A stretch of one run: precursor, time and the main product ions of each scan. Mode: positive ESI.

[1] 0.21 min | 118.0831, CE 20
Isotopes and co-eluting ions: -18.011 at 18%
72.0804	100

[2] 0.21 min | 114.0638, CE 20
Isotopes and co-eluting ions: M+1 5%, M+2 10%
114.0662	100

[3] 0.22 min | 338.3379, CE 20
338.3437	100

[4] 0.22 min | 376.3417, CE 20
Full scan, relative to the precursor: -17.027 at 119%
267.2683	62
341.3059	100

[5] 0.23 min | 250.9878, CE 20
196.9637	48
223.9745	100
241.9862	96
250.9848	35

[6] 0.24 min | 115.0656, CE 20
70.0652	67
72.0805	100

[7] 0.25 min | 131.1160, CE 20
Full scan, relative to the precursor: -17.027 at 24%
86.0962	100
89.0702	47

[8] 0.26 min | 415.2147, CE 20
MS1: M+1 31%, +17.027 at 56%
119.0846	100

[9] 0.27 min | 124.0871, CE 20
122.0951	100

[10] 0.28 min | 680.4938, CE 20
607.3915	30
663.4548	100
664.4617	54
665.4693	13

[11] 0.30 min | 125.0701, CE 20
84.0443	100
125.0702	84

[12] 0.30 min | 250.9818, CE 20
196.9645	49
223.9752	100
241.9859	97

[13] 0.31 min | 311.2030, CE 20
91.0536	100
149.0198	23
311.2027	36

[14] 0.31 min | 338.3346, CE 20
90.0546	100

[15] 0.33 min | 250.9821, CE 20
196.9640	49
223.9741	97
241.9870	100
250.9844	62

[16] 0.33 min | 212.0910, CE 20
212.0930	100

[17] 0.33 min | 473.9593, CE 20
473.9572	100

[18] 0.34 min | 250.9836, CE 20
196.9632	44
223.9733	100
241.9844	58
250.9862	40

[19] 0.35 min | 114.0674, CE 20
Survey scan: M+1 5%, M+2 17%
114.0638	100

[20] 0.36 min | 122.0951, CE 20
122.0944	100

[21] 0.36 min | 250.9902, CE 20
196.9647	50
223.9747	100
241.9863	90
250.9884	47

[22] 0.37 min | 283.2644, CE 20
73.0281	100

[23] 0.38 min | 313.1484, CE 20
91.0543	100
149.0213	24
311.2010	22

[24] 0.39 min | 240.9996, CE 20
160.0954	100

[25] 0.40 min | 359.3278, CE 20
163.0728	100

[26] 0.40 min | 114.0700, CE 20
70.0652	72
114.0665	100

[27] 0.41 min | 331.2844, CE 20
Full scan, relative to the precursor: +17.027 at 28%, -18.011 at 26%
91.0541	100
149.0212	47

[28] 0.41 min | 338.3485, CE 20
90.0545	100

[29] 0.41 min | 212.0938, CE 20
212.0929	100

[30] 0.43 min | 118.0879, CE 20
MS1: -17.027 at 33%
72.0804	100

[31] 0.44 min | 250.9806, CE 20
196.9641	37
223.9745	100
241.9853	80

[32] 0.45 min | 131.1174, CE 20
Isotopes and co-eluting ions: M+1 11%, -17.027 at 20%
86.0964	100

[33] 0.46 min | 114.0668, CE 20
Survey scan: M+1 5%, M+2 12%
70.0653	87
114.0650	100

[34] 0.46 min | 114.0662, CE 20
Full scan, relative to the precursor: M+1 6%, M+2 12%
70.0648	52
114.0656	100

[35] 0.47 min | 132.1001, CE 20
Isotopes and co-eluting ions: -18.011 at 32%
86.0964	100

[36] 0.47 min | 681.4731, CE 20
607.3877	17
608.3959	11
663.4559	100
664.4597	50
665.4600	12

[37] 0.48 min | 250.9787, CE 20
196.9638	60
223.9756	100
241.9861	80

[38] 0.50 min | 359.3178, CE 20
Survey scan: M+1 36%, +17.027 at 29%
163.0738	100

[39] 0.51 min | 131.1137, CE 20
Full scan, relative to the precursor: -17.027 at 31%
86.0959	100
89.0708	30

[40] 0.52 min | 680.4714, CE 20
607.3906	16
663.4573	100
664.4573	44
665.4669	10

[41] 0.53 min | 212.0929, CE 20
212.0941	100

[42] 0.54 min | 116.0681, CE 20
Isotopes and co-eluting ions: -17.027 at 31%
70.0651	33
72.0804	100

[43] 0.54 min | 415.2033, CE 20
119.0843	100

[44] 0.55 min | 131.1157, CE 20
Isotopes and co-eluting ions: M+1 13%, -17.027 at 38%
84.0802	51
86.0970	100
89.0705	43

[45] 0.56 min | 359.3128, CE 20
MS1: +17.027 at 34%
163.0721	100

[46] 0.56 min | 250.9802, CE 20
196.9639	70
223.9754	100
241.9854	85

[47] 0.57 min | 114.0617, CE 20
70.0641	100

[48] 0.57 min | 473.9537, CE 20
473.9574	100

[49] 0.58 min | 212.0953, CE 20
212.0956	100

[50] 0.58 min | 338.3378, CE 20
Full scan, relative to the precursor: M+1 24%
90.0545	60
338.3404	100

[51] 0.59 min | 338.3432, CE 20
90.0548	73
338.3429	100

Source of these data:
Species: Homo sapiens
Mass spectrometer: Bruker Impact II QqTOF
Method: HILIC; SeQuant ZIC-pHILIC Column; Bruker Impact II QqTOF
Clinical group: compensated NAFLD-related cirrhosis
Material: serum
Sample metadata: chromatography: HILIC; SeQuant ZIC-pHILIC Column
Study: Cirrhosis-related metabolomics study
